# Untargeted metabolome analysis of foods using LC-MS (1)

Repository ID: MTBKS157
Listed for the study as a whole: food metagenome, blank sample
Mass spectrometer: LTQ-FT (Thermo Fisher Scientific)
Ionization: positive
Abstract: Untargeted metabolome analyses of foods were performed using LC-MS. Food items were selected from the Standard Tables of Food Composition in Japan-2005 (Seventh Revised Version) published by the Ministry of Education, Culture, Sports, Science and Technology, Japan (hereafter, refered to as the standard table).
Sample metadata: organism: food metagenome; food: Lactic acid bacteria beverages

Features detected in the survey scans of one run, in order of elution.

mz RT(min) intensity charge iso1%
405.711 31.39 2.6e4 - -
702.822 31.39 1.7e4 - -
783.356 31.39 9.7e3 - -
703.310 31.39 8.4e3 - -
855.349 31.45 5.2e4 - -
702.569 31.45 2.0e4 - -
702.315 31.45 9.9e3 - -
297.118 31.45 9.6e3 - -
590.803 31.50 2.0e4 - -
483.722 31.50 8.8e3 - -
497.910 31.58 2.3e4 - -
799.415 31.58 9.6e3 - -
328.666 31.67 6.2e4 2 32
675.319 31.67 2.2e4 - -
338.163 31.67 1.9e4 - -
360.841 31.75 7.2e4 3 63
550.273 31.75 2.9e4 - -
962.238 31.75 2.3e4 - -
559.545 31.75 2.2e4 - -
343.099 31.75 1.5e4 - -
321.117 31.75 1.5e4 - -
561.186 31.75 1.3e4 - -
482.574 31.81 7.8e4 3 82
764.873 31.81 7.4e4 2 88
745.392 31.81 2.8e4 - -
519.210 31.81 2.7e4 - -
362.183 31.81 2.7e4 - -
481.132 31.81 1.7e4 - -
610.561 31.81 1.6e4 - -
635.817 31.89 7.3e4 - -
692.284 31.89 3.6e4 - -
518.783 31.89 3.5e4 - -
964.822 31.89 3.3e4 - -
562.950 31.89 3.0e4 - -
562.071 31.89 2.9e4 - -
691.370 31.89 2.2e4 - -
561.194 31.89 1.9e4 - -
359.073 31.89 1.3e4 - -
172.169 31.89 4.3e3 - -
671.295 31.95 1.3e4 - -
745.722 31.95 1.2e4 - -
691.713 32.02 1.3e4 - -
201.076 32.02 7.1e3 - -
510.919 32.09 4.2e4 3 54
485.902 32.09 4.0e4 - -
478.268 32.09 2.9e4 - -
486.571 32.09 1.1e4 - -
618.346 32.17 8.7e4 - -
461.896 32.17 8.5e4 3 78
421.710 32.17 8.2e4 - -
989.908 32.17 5.6e4 - -
550.273 32.17 4.6e4 - -
637.359 32.17 2.2e4 - -
748.640 32.17 1.7e4 - -
524.922 32.17 1.0e4 - -
832.345 32.25 5.8e4 - -
637.020 32.25 5.3e4 - -
947.918 32.25 4.7e4 2 86
306.823 32.25 3.1e4 - -
660.846 32.25 2.2e4 - -
591.558 32.25 1.4e4 - -
519.032 32.25 1.3e4 - -
559.445 32.25 7.9e3 - -
530.281 32.32 8.6e4 2 54
635.816 32.32 6.2e4 1 18
846.063 32.32 1.2e4 - -
496.255 32.40 6.6e4 3 65
612.315 32.40 6.0e4 3 84
391.283 32.40 3.4e4 - -
743.880 32.40 3.0e4 - -
524.586 32.40 2.0e4 - -
283.260 32.40 4.5e3 - -
556.944 32.46 2.1e4 3 82
413.690 32.53 1.4e4 - -
413.142 32.60 5.0e4 - -
623.265 32.60 4.3e4 - -
959.671 32.60 1.8e4 - -
747.086 32.60 1.7e4 - -
518.087 32.60 1.0e4 - -
558.298 32.67 7.7e4 3 91
442.571 32.67 2.7e4 - -
579.819 32.67 2.3e4 - -
442.238 32.67 1.9e4 - -
839.160 32.67 1.1e4 - -
237.097 32.74 9.3e3 - -
314.710 32.81 7.8e4 - -
670.291 32.81 7.4e4 - -
461.896 32.81 6.0e4 3 78
844.356 32.81 4.2e4 - -
591.311 32.81 1.8e4 - -
643.331 32.81 1.8e4 - -
1120.615 32.81 1.7e4 - -
460.345 32.81 1.4e4 - -
636.316 32.89 3.8e4 - -
490.238 32.95 4.8e4 - -
755.914 32.95 4.3e4 - -
805.369 32.95 2.6e4 - -
419.202 32.95 2.0e4 - -
498.795 33.03 3.6e4 - -
918.460 33.03 3.2e4 - -
